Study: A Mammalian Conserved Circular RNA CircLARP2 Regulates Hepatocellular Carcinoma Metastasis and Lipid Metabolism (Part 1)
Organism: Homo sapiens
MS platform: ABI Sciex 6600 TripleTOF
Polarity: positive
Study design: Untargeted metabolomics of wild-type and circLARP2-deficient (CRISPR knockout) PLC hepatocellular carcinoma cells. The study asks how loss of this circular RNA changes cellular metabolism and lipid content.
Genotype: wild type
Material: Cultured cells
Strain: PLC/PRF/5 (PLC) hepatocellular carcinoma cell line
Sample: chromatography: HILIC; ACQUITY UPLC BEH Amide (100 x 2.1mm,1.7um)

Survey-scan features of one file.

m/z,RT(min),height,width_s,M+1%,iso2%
223.105,3.94,2.3e3,6,-,-
220.107,3.95,5.8e3,19,-,-
146.115,3.95,2.5e3,6,-,-
278.083,3.96,1.1e4,7,-,-
244.151,3.96,4.1e3,7,-,-
294.058,3.97,9.1e3,4,-,-
226.067,3.97,2.7e3,5,-,-
81.044,3.97,2.4e3,20,-,-
217.063,3.98,7.8e3,5,12,-
363.286,3.98,3.9e3,5,22,-
605.304,3.98,3.7e3,4,-,-
365.299,3.98,3.5e3,5,-,-
498.280,3.98,2.7e3,5,28,-
176.036,4.00,3.1e3,7,-,-
605.299,4.00,3.1e3,4,-,-
114.037,4.00,2.8e3,6,-,-
645.293,4.00,2.4e3,7,41,-
293.116,4.01,1.5e4,6,11,5
160.042,4.01,6.0e3,5,8,-
603.288,4.01,4.8e3,4,-,-
361.271,4.01,3.5e3,4,-,-
413.272,4.01,3.3e3,5,26,-
178.053,4.01,3.1e3,7,-,-
172.096,4.01,2.9e3,5,-,-
623.312,4.02,1.1e4,4,26,-
601.331,4.02,9.7e3,4,32,-
130.049,4.02,5.9e3,5,-,-
180.068,4.02,5.8e3,5,-,-
204.068,4.02,4.7e3,4,-,-
163.042,4.02,4.1e3,4,-,-
261.143,4.02,4.1e3,6,15,-
174.110,4.02,3.8e3,8,-,-
565.309,4.02,3.5e3,4,-,-
639.287,4.02,2.8e3,2,-,-
267.135,4.02,2.6e3,5,-,-
245.063,4.02,2.6e3,5,-,-
643.278,4.02,2.6e3,5,32,-
335.072,4.02,2.3e3,5,-,-
581.305,4.04,1.5e4,4,28,-
621.297,4.04,6.1e3,5,33,-
220.082,4.04,4.1e3,13,-,-
215.046,4.04,2.6e3,5,20,-
515.291,4.04,2.6e3,11,33,-
339.288,4.05,1.4e4,4,20,-
599.315,4.05,5.1e3,4,30,-
326.144,4.05,4.8e3,7,19,23
604.271,4.05,3.7e3,4,-,-
244.154,4.06,9.9e3,4,29,-
566.313,4.06,6.7e3,5,28,7
588.293,4.06,4.9e3,6,33,-
360.192,4.06,3.0e3,6,-,-
263.101,4.06,3.0e3,6,26,-
353.115,4.06,2.5e3,5,-,-
203.138,4.08,2.3e3,5,-,-
555.287,4.09,3.6e3,3,-,-
263.139,4.09,3.5e3,5,20,-
313.273,4.09,3.0e3,4,-,-
324.128,4.09,2.5e3,6,-,-
509.231,4.09,2.5e3,6,-,-
373.243,4.10,3.3e3,4,-,-
210.048,4.11,4.9e3,3,-,-
395.224,4.11,2.9e3,4,-,-
366.163,4.11,2.4e3,4,-,-
302.036,4.13,7.1e3,5,-,-
369.106,4.13,5.3e3,6,-,-
348.051,4.13,4.8e3,5,20,-
364.025,4.13,3.4e3,7,-,-
318.199,4.13,3.4e3,3,-,-
340.185,4.13,3.4e3,6,-,-
264.052,4.13,3.0e3,5,-,-
356.157,4.13,3.0e3,7,-,-
328.220,4.13,2.7e3,6,-,-
131.048,4.14,1.8e4,7,16,-
231.438,4.14,1.7e4,4,-,-
77.039,4.14,1.7e4,7,10,-
249.061,4.14,6.3e3,6,-,-
463.297,4.14,6.2e3,3,-,-
93.069,4.14,6.0e3,6,-,-
175.117,4.14,4.9e3,26,-,-
85.028,4.14,4.9e3,5,-,-
148.075,4.14,3.3e3,5,-,-
448.164,4.14,3.0e3,5,35,-
248.076,4.14,2.5e3,7,-,-
637.351,4.15,1.5e4,4,28,7
659.331,4.15,1.4e4,4,-,-
91.053,4.15,9.6e3,7,-,-
119.713,4.15,8.7e3,5,15,-
675.306,4.15,7.6e3,5,37,16
254.134,4.15,6.6e3,5,-,-
77.013,4.15,6.3e3,7,-,-
142.063,4.15,5.4e3,5,-,-
470.146,4.15,5.3e3,5,-,-
143.071,4.15,5.3e3,6,-,-
427.194,4.15,4.8e3,5,22,-
207.103,4.15,4.7e3,3,-,-
472.154,4.15,3.1e3,5,-,-
127.057,4.15,3.0e3,6,-,-
195.062,4.15,2.9e3,5,-,-
105.069,4.15,2.6e3,7,-,-
227.077,4.16,2.0e4,6,17,5
